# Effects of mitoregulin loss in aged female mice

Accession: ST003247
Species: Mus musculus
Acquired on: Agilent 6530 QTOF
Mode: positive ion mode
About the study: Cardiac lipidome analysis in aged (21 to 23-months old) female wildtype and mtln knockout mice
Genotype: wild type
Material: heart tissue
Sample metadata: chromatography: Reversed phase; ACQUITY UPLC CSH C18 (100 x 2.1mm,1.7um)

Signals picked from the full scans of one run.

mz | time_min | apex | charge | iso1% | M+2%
658.612 | 10.95 | 3.1e4 | 1 | 46 | 12
814.674 | 11.07 | 3.2e6 | 1 | 61 | 20
819.628 | 11.07 | 6.9e4 | 1 | 57 | 17
835.602 | 11.07 | 5.9e4 | 1 | 56 | 23
117.146 | 11.21 | 4.0e4 | - | - | -
672.628 | 11.33 | 4.2e4 | 1 | 49 | 11
650.646 | 11.33 | 3.4e4 | 1 | 44 | 13
102.128 | 11.41 | 2.0e6 | 1 | 8 | -
116.144 | 11.45 | 5.1e5 | - | - | -
1563.010 | 11.64 | 1.5e5 | 1 | 103 | 49
896.750 | 11.65 | 7.4e4 | 1 | 66 | 23
812.659 | 11.66 | 5.5e6 | 1 | 61 | 19
795.632 | 11.66 | 4.1e5 | 1 | 60 | 17
882.736 | 11.66 | 2.5e5 | 1 | 64 | 20
813.881 | 11.66 | 2.0e5 | 1 | 27 | -
197.080 | 11.66 | 5.3e4 | 1 | 11 | 2
817.614 | 11.67 | 4.3e5 | 1 | 58 | 17
833.586 | 11.67 | 5.7e4 | 1 | 70 | 30
840.687 | 11.67 | 4.6e4 | 1 | 59 | 18
1515.009 | 11.92 | 3.6e5 | 1 | 97 | 46
1497.979 | 11.92 | 5.0e4 | 1 | 94 | 44
1519.965 | 11.92 | 3.6e4 | 1 | 87 | 44
828.687 | 11.94 | 3.7e4 | 1 | 61 | 18
687.676 | 11.97 | 5.5e4 | 1 | 49 | 13
774.781 | 11.97 | 3.7e4 | 1 | 54 | 15
788.797 | 11.97 | 2.9e4 | 1 | 54 | 16
903.664 | 12.12 | 3.2e4 | 1 | 63 | 27
887.690 | 12.13 | 4.0e4 | 1 | 63 | 21
882.737 | 12.15 | 4.8e5 | 1 | 65 | 20
1467.009 | 12.21 | 2.9e5 | 1 | 90 | 41
1449.979 | 12.21 | 4.6e4 | 1 | 90 | 41
942.756 | 12.22 | 5.7e4 | 1 | 64 | -
798.678 | 12.24 | 6.1e4 | 1 | 58 | 17
992.773 | 12.28 | 1.8e5 | 1 | 70 | 25
1517.026 | 12.32 | 2.7e5 | 1 | 96 | 45
1493.021 | 12.32 | 4.3e4 | 1 | 87 | 39
1499.995 | 12.32 | 4.2e4 | 1 | 90 | 42
973.728 | 12.50 | 3.6e4 | 1 | 65 | 24
999.744 | 12.50 | 2.7e4 | 1 | 68 | 26
968.773 | 12.51 | 1.3e5 | 1 | 66 | 24
994.789 | 12.51 | 9.7e4 | 1 | 70 | 27
868.742 | 12.56 | 8.9e4 | 1 | 59 | 18
892.742 | 12.56 | 7.2e4 | 1 | 59 | -
1469.027 | 12.61 | 3.4e5 | 1 | 90 | 42
918.758 | 12.61 | 1.9e5 | 1 | 63 | -
1451.998 | 12.61 | 5.8e4 | 1 | 88 | 40
1473.982 | 12.61 | 2.9e4 | 1 | 87 | 46
894.758 | 12.62 | 3.6e5 | 1 | 61 | 18
964.826 | 12.62 | 4.9e4 | - | - | -
899.713 | 12.62 | 2.9e4 | 1 | 59 | -
965.825 | 12.67 | 3.5e4 | 1 | 39 | -
944.775 | 12.68 | 1.2e6 | 1 | 68 | 25
880.722 | 12.68 | 1.2e6 | 1 | 66 | 22
950.780 | 12.68 | 1.3e5 | 1 | 61 | -
1014.851 | 12.68 | 8.0e4 | 1 | 70 | 26
1028.866 | 12.68 | 5.3e4 | 1 | 68 | 25
949.729 | 12.69 | 1.1e5 | - | - | -
885.676 | 12.69 | 6.3e4 | 1 | 63 | 19
863.693 | 12.69 | 5.5e4 | 1 | 66 | 22
965.704 | 12.69 | 3.3e4 | 1 | 68 | 30
1495.038 | 12.70 | 4.5e4 | 1 | 92 | 43
1519.038 | 12.73 | 3.4e4 | 1 | 96 | 49
968.774 | 12.75 | 1.9e5 | 1 | 66 | -
970.788 | 12.76 | 1.6e5 | 1 | 58 | 21
973.746 | 12.76 | 2.7e4 | 1 | 69 | -
994.790 | 12.77 | 1.6e5 | 1 | 69 | 41
999.749 | 12.79 | 2.8e4 | 1 | 70 | -
975.743 | 12.80 | 3.0e4 | 1 | 64 | 22
130.159 | 12.83 | 5.9e4 | 1 | 11 | -
818.722 | 12.87 | 3.3e4 | 1 | 53 | 17
946.786 | 12.90 | 6.6e5 | 1 | 67 | 24
951.742 | 12.90 | 8.5e4 | 1 | 63 | 22
925.725 | 12.90 | 7.5e4 | 1 | 61 | 19
1016.861 | 12.90 | 6.7e4 | 1 | 70 | 26
990.846 | 12.90 | 6.1e4 | 1 | 69 | 24
1030.875 | 12.90 | 4.5e4 | 1 | 69 | 26
1004.862 | 12.90 | 4.1e4 | 1 | 68 | 26
920.771 | 12.92 | 6.3e5 | 1 | 65 | 21
844.740 | 12.95 | 2.4e5 | 1 | 57 | 16
914.816 | 12.95 | 3.9e4 | 1 | 65 | 23
996.803 | 12.97 | 2.2e5 | 1 | 71 | 26
944.772 | 12.97 | 1.7e5 | 1 | 65 | -
1471.038 | 12.97 | 1.6e5 | 1 | 90 | 40
1454.007 | 12.97 | 2.9e4 | 1 | 88 | 43
970.789 | 12.99 | 3.8e5 | 1 | 69 | 48
700.630 | 12.99 | 4.8e4 | 1 | 48 | 15
975.753 | 12.99 | 2.8e4 | 1 | 66 | 40
941.830 | 13.02 | 6.2e4 | - | - | -
954.841 | 13.02 | 5.9e4 | - | - | -
868.732 | 13.03 | 3.4e4 | 1 | 61 | -
894.754 | 13.06 | 1.8e5 | 1 | 60 | -
896.769 | 13.07 | 4.4e6 | 1 | 64 | 21
966.846 | 13.07 | 5.9e5 | 1 | 68 | 23
980.862 | 13.07 | 3.6e5 | 1 | 69 | 23
901.724 | 13.07 | 1.9e5 | 1 | 58 | 18
917.695 | 13.07 | 4.9e4 | 1 | 61 | 26
952.825 | 13.07 | 3.8e4 | 1 | 64 | -
925.739 | 13.14 | 8.5e4 | 1 | 62 | -
920.772 | 13.15 | 2.0e6 | 1 | 66 | -
990.849 | 13.15 | 2.2e5 | 1 | 69 | -
1004.863 | 13.15 | 1.4e5 | 1 | 68 | -
946.789 | 13.18 | 2.8e6 | 1 | 69 | -
922.785 | 13.18 | 8.7e5 | 1 | 52 | 16
1016.866 | 13.18 | 2.6e5 | 1 | 73 | -
1030.881 | 13.18 | 1.7e5 | 1 | 72 | -
951.746 | 13.19 | 1.3e5 | 1 | 64 | -
998.817 | 13.19 | 7.8e4 | 1 | 63 | 24
967.717 | 13.19 | 3.4e4 | 1 | 67 | -
974.812 | 13.24 | 6.0e4 | - | - | -
858.756 | 13.24 | 3.1e4 | 1 | 58 | 19
972.804 | 13.27 | 2.3e5 | 1 | 67 | -
977.762 | 13.27 | 2.8e4 | - | - | -
884.772 | 13.28 | 7.0e4 | 1 | 63 | 19
896.767 | 13.35 | 4.0e5 | 1 | 63 | -
927.738 | 13.35 | 1.1e5 | 1 | 63 | 21
953.755 | 13.35 | 8.9e4 | 1 | 65 | 22
714.616 | 13.35 | 5.9e4 | 1 | 51 | 15
966.844 | 13.35 | 4.7e4 | 1 | 63 | -
980.858 | 13.35 | 3.4e4 | 1 | 63 | -
922.783 | 13.37 | 2.2e6 | 1 | 67 | 24
948.799 | 13.37 | 1.8e6 | 1 | 68 | 26
992.860 | 13.37 | 2.5e5 | 1 | 69 | 24
1018.875 | 13.37 | 1.8e5 | 1 | 71 | 25
1006.877 | 13.37 | 1.6e5 | 1 | 68 | 23
1032.890 | 13.37 | 1.2e5 | 1 | 71 | 25
890.813 | 13.40 | 3.4e4 | 1 | 64 | 20
820.737 | 13.41 | 1.7e5 | 1 | 54 | 15
998.814 | 13.41 | 1.4e5 | 1 | 69 | -
934.783 | 13.41 | 3.9e4 | 1 | 63 | -
846.756 | 13.44 | 8.9e5 | 1 | 61 | 18
916.832 | 13.44 | 1.5e5 | 1 | 61 | 19
930.846 | 13.44 | 9.3e4 | 1 | 61 | 19
851.709 | 13.44 | 4.1e4 | 1 | 59 | 18
877.727 | 13.47 | 1.1e5 | 1 | 58 | 16
893.699 | 13.47 | 2.7e4 | 1 | 62 | 28
942.849 | 13.48 | 5.1e5 | 1 | 66 | 21
956.864 | 13.48 | 2.9e5 | 1 | 64 | 21
875.008 | 13.50 | 4.0e4 | - | - | -
928.828 | 13.50 | 3.9e4 | 1 | 59 | -
872.772 | 13.51 | 4.1e6 | 1 | 62 | 20
898.788 | 13.54 | 1.1e7 | 1 | 65 | 22
968.867 | 13.54 | 9.7e5 | 1 | 72 | 25
982.882 | 13.54 | 5.5e5 | 1 | 69 | 23
900.018 | 13.54 | 4.5e5 | - | - | -
903.746 | 13.54 | 2.0e5 | 1 | 60 | 16
954.846 | 13.54 | 7.9e4 | 1 | 66 | -
901.167 | 13.54 | 5.5e4 | - | - | -
919.715 | 13.54 | 4.3e4 | 1 | 64 | 27
896.774 | 13.59 | 4.5e5 | 1 | 62 | -
980.864 | 13.59 | 4.2e4 | 1 | 63 | -
966.849 | 13.59 | 3.7e4 | 1 | 73 | -
980.852 | 13.60 | 4.3e4 | 1 | 61 | -
966.837 | 13.60 | 4.1e4 | 1 | 66 | -
981.855 | 13.60 | 2.7e4 | - | - | -
1000.822 | 13.61 | 6.1e4 | 1 | 66 | -
922.788 | 13.63 | 2.7e6 | 1 | 66 | -
927.772 | 13.63 | 1.1e5 | - | - | -
992.864 | 13.64 | 2.7e5 | 1 | 70 | -
1006.879 | 13.64 | 1.6e5 | 1 | 69 | -
928.755 | 13.64 | 5.7e4 | - | - | -
948.802 | 13.65 | 2.1e6 | 1 | 68 | -
1018.878 | 13.66 | 1.9e5 | 1 | 72 | -
1032.893 | 13.66 | 1.1e5 | 1 | 71 | -
690.612 | 13.66 | 5.6e4 | 1 | 50 | 13
369.349 | 13.66 | 2.8e4 | 1 | 29 | 6
974.816 | 13.70 | 2.1e5 | 1 | 69 | -
953.761 | 13.70 | 1.0e5 | 1 | 65 | -
860.765 | 13.71 | 1.2e5 | 1 | 55 | 16
886.787 | 13.74 | 2.1e5 | 1 | 60 | 18
956.814 | 13.76 | 5.0e4 | - | - | -
957.845 | 13.76 | 2.8e4 | - | - | -
955.776 | 13.77 | 7.4e4 | - | - | -
924.807 | 13.80 | 2.1e6 | 1 | 66 | 24
950.821 | 13.80 | 1.6e6 | 1 | 68 | 25
994.883 | 13.80 | 2.2e5 | 1 | 70 | 27
1008.898 | 13.80 | 1.4e5 | 1 | 70 | 23
1020.896 | 13.80 | 1.3e5 | 1 | 71 | 26
929.761 | 13.80 | 9.6e4 | 1 | 64 | 21
912.805 | 13.80 | 9.1e4 | - | - | -
1034.912 | 13.80 | 8.9e4 | 1 | 70 | 25
829.804 | 13.85 | 6.8e5 | 1 | 54 | 15
913.883 | 13.85 | 8.6e4 | 1 | 55 | 18
828.794 | 13.85 | 3.4e4 | - | - | -
822.760 | 13.88 | 2.1e5 | 1 | 53 | 15
976.839 | 13.88 | 2.1e5 | 1 | 67 | 25
936.807 | 13.88 | 4.2e4 | 1 | 67 | -
892.837 | 13.88 | 3.7e4 | 1 | 62 | -
906.817 | 13.89 | 4.4e4 | 1 | 58 | 20
853.732 | 13.90 | 4.0e4 | 1 | 56 | 17
918.857 | 13.91 | 2.0e5 | 1 | 63 | 20
932.869 | 13.91 | 1.2e5 | 1 | 62 | 19
879.751 | 13.92 | 1.0e5 | 1 | 58 | 18
848.777 | 13.93 | 1.4e6 | 1 | 59 | 19
944.872 | 13.93 | 6.1e5 | 1 | 67 | 23
958.887 | 13.93 | 3.3e5 | 1 | 66 | 21
877.166 | 13.95 | 2.9e4 | - | - | -
874.794 | 13.96 | 6.7e6 | 1 | 62 | 21
876.021 | 13.96 | 2.5e5 | 1 | 30 | -
930.848 | 13.96 | 5.0e4 | 1 | 63 | -
900.810 | 13.99 | 1.1e7 | 1 | 66 | 23
902.046 | 13.99 | 4.7e5 | - | - | -
903.192 | 13.99 | 5.5e4 | - | - | -
956.869 | 14.02 | 7.0e4 | 1 | 64 | -
970.888 | 14.03 | 8.4e5 | 1 | 73 | 25
984.904 | 14.03 | 4.8e5 | 1 | 68 | 23
905.768 | 14.03 | 1.6e5 | 1 | 59 | 17
921.737 | 14.04 | 3.4e4 | 1 | 68 | -
926.825 | 14.08 | 1.4e6 | 1 | 64 | 25
996.901 | 14.09 | 1.3e5 | 1 | 68 | 24
1010.916 | 14.09 | 8.3e4 | 1 | 69 | 25
931.779 | 14.11 | 4.8e4 | - | - | -
924.808 | 14.12 | 3.5e5 | 1 | 64 | -
976.839 | 14.12 | 1.9e5 | 1 | 69 | -
994.884 | 14.12 | 2.8e4 | 1 | 71 | -
950.824 | 14.14 | 1.4e6 | 1 | 69 | -
1020.900 | 14.14 | 1.1e5 | 1 | 72 | -
955.791 | 14.15 | 8.5e4 | 1 | 64 | -
1034.916 | 14.15 | 7.6e4 | 1 | 68 | -
836.773 | 14.15 | 2.9e4 | 1 | 56 | 20
862.790 | 14.17 | 1.2e5 | 1 | 57 | 17
932.819 | 14.17 | 3.0e4 | - | - | -
1002.853 | 14.17 | 3.0e4 | 1 | 72 | -
1022.912 | 14.18 | 6.0e4 | 1 | 64 | -
952.837 | 14.19 | 7.8e5 | 1 | 61 | 21
1036.928 | 14.19 | 4.3e4 | 1 | 65 | 23
958.861 | 14.21 | 5.5e4 | - | - | -
888.807 | 14.22 | 2.9e5 | 1 | 63 | 18
957.794 | 14.22 | 5.6e4 | - | - | -
914.822 | 14.23 | 2.3e5 | 1 | 63 | 20
116.143 | 14.27 | 4.8e5 | 1 | 8 | -
978.853 | 14.27 | 2.5e5 | 1 | 68 | 25
130.159 | 14.27 | 5.6e4 | - | - | -
932.795 | 14.28 | 2.9e4 | - | - | -
908.809 | 14.30 | 9.7e4 | 1 | 61 | -
1004.863 | 14.31 | 2.9e4 | - | - | -
920.861 | 14.34 | 1.8e5 | 1 | 63 | 20
934.868 | 14.34 | 1.1e5 | 1 | 61 | -
824.767 | 14.34 | 1.0e5 | 1 | 53 | 16
881.757 | 14.34 | 6.7e4 | - | - | -
850.785 | 14.35 | 1.4e6 | 1 | 59 | 19
946.878 | 14.35 | 5.7e5 | 1 | 65 | 22
960.892 | 14.35 | 3.1e5 | 1 | 64 | 21
876.800 | 14.36 | 5.8e6 | 1 | 62 | 20
879.032 | 14.36 | 6.0e4 | - | - | -
932.857 | 14.37 | 5.3e4 | 1 | 58 | -
902.816 | 14.38 | 7.8e6 | 1 | 65 | 22
907.789 | 14.43 | 1.6e5 | 1 | 62 | 20
998.927 | 14.43 | 1.4e5 | 1 | 68 | -
1012.940 | 14.43 | 7.6e4 | 1 | 72 | 25
881.771 | 14.43 | 5.3e4 | 1 | 61 | 19
369.355 | 14.44 | 6.1e4 | 1 | 29 | 5
933.802 | 14.46 | 4.8e4 | - | - | -
952.843 | 14.48 | 1.2e5 | 1 | 66 | -
978.857 | 14.48 | 1.1e5 | 1 | 67 | -
1004.872 | 14.48 | 5.4e4 | 1 | 73 | -
900.809 | 14.48 | 2.8e4 | 1 | 64 | -
954.857 | 14.50 | 3.4e5 | 1 | 63 | -
890.823 | 14.50 | 2.8e5 | 1 | 60 | 18
864.807 | 14.50 | 7.1e4 | 1 | 68 | 22
1024.933 | 14.50 | 2.7e4 | - | - | -
980.870 | 14.51 | 2.5e5 | 1 | 63 | -
860.811 | 14.51 | 8.7e4 | 1 | 59 | 18
834.794 | 14.51 | 4.5e4 | 1 | 56 | 18
916.839 | 14.53 | 3.0e5 | 1 | 63 | 21
942.853 | 14.54 | 6.3e4 | 1 | 66 | -
1006.886 | 14.55 | 8.9e4 | 1 | 67 | -
886.826 | 14.55 | 6.6e4 | 1 | 62 | -
936.841 | 14.57 | 1.1e5 | 1 | 59 | -
910.817 | 14.59 | 7.5e4 | 1 | 54 | -
962.900 | 14.60 | 1.1e5 | 1 | 63 | 22
852.805 | 14.60 | 8.7e4 | 1 | 56 | 18
935.817 | 14.60 | 4.0e4 | - | - | -
904.839 | 14.61 | 2.6e6 | 1 | 64 | 23
930.855 | 14.61 | 1.5e6 | 1 | 65 | 25
878.823 | 14.61 | 8.3e5 | 1 | 64 | 20
974.916 | 14.61 | 3.6e5 | 1 | 68 | 23
988.929 | 14.61 | 2.5e5 | 1 | 69 | 22
1000.932 | 14.61 | 1.8e5 | 1 | 68 | -
948.899 | 14.61 | 1.4e5 | 1 | 64 | 21
1014.946 | 14.61 | 1.2e5 | 1 | 69 | -
909.795 | 14.61 | 6.4e4 | - | - | -
956.872 | 14.62 | 5.5e5 | 1 | 66 | 24
1026.947 | 14.62 | 4.7e4 | 1 | 71 | -
1040.960 | 14.62 | 3.3e4 | 1 | 71 | 28
912.840 | 14.65 | 4.1e4 | 1 | 60 | -
982.889 | 14.66 | 1.4e5 | 1 | 67 | -
1032.906 | 14.67 | 3.1e4 | 1 | 72 | -
836.816 | 14.68 | 6.8e4 | 1 | 56 | 19
892.843 | 14.68 | 3.7e4 | - | - | -
862.833 | 14.69 | 1.7e5 | 1 | 58 | 17
918.859 | 14.69 | 1.0e5 | 1 | 65 | 29
944.875 | 14.69 | 8.4e4 | 1 | 65 | -
1008.909 | 14.69 | 8.2e4 | 1 | 65 | -
946.903 | 14.69 | 3.7e4 | 1 | 52 | -
893.835 | 14.69 | 2.9e4 | - | - | -
888.849 | 14.70 | 1.5e5 | 1 | 61 | -
970.888 | 14.70 | 4.1e4 | 1 | 66 | -
972.922 | 14.70 | 2.9e4 | 1 | 54 | -
914.863 | 14.72 | 7.1e4 | 1 | 62 | -
1034.928 | 14.72 | 3.6e4 | 1 | 71 | -
964.879 | 14.73 | 1.4e5 | 1 | 66 | -
990.910 | 14.73 | 7.0e4 | 1 | 66 | -
938.860 | 14.74 | 6.8e4 | 1 | 60 | -
958.892 | 14.75 | 5.7e5 | 1 | 67 | 24
932.875 | 14.75 | 4.6e5 | 1 | 63 | 21
906.858 | 14.75 | 1.9e5 | 1 | 60 | 21
1028.967 | 14.75 | 7.9e4 | 1 | 74 | -
1016.956 | 14.75 | 6.0e4 | 1 | 73 | -
1002.952 | 14.75 | 5.7e4 | 1 | 69 | 27
984.907 | 14.76 | 2.5e5 | 1 | 67 | 26
1042.982 | 14.76 | 5.8e4 | 1 | 71 | -
940.877 | 14.76 | 5.4e4 | 1 | 63 | -
1054.982 | 14.76 | 2.7e4 | 1 | 73 | -
966.892 | 14.78 | 7.6e4 | 1 | 58 | -
1010.923 | 14.79 | 4.6e4 | 1 | 64 | -
946.889 | 14.80 | 4.6e4 | 1 | 67 | -
303.130 | 14.80 | 3.7e4 | 1 | 13 | -
948.920 | 14.80 | 2.8e4 | 1 | 58 | -
864.846 | 14.81 | 1.1e5 | 1 | 57 | 18
972.905 | 14.81 | 5.1e4 | 1 | 69 | -
974.941 | 14.81 | 3.7e4 | 1 | 60 | -
1036.943 | 14.81 | 3.3e4 | 1 | 66 | -
838.828 | 14.81 | 3.3e4 | 1 | 60 | 17
916.878 | 14.82 | 1.6e5 | 1 | 62 | -
890.862 | 14.82 | 1.4e5 | 1 | 63 | -
942.892 | 14.82 | 7.2e4 | 1 | 64 | -
317.146 | 14.82 | 4.7e4 | 1 | 13 | -
1000.965 | 14.82 | 2.9e4 | 1 | 56 | -
992.910 | 14.83 | 5.7e4 | 1 | 70 | -
1018.931 | 14.83 | 4.6e4 | 1 | 69 | 41
968.904 | 14.85 | 4.0e4 | 1 | 60 | -
935.892 | 14.85 | 2.8e4 | 1 | 48 | -
986.921 | 14.86 | 2.1e5 | 1 | 68 | 24
960.906 | 14.86 | 1.6e5 | 1 | 65 | 22
1012.936 | 14.86 | 4.8e4 | 1 | 67 | -
1056.995 | 14.86 | 3.1e4 | 1 | 74 | -
1071.008 | 14.86 | 2.9e4 | 1 | 72 | -
1030.976 | 14.86 | 2.7e4 | 1 | 72 | 32
1044.990 | 14.86 | 2.7e4 | 1 | 68 | 29
994.921 | 14.87 | 3.2e4 | 1 | 59 | -
1127.069 | 14.89 | 6.5e4 | 1 | 91 | 37
918.893 | 14.91 | 1.1e5 | 1 | 63 | -
892.877 | 14.91 | 9.1e4 | 1 | 61 | 20
944.908 | 14.91 | 8.8e4 | 1 | 64 | -
970.923 | 14.91 | 5.3e4 | 1 | 69 | -
976.963 | 14.91 | 2.7e4 | 1 | 60 | -
1195.112 | 14.99 | 5.2e5 | - | - | -
1197.128 | 14.99 | 2.2e5 | 1 | 29 | -
946.912 | 14.99 | 6.4e4 | 1 | 64 | -
920.897 | 14.99 | 4.2e4 | - | - | -
972.919 | 14.99 | 3.4e4 | 1 | 66 | -
303.129 | 15.10 | 3.2e4 | 1 | 13 | -
1331.259 | 15.18 | 2.7e5 | 1 | 107 | 53
116.144 | 17.59 | 8.1e5 | 1 | 8 | -
130.159 | 17.59 | 9.3e4 | 1 | 9 | -
102.128 | 17.61 | 2.9e6 | 1 | 8 | -
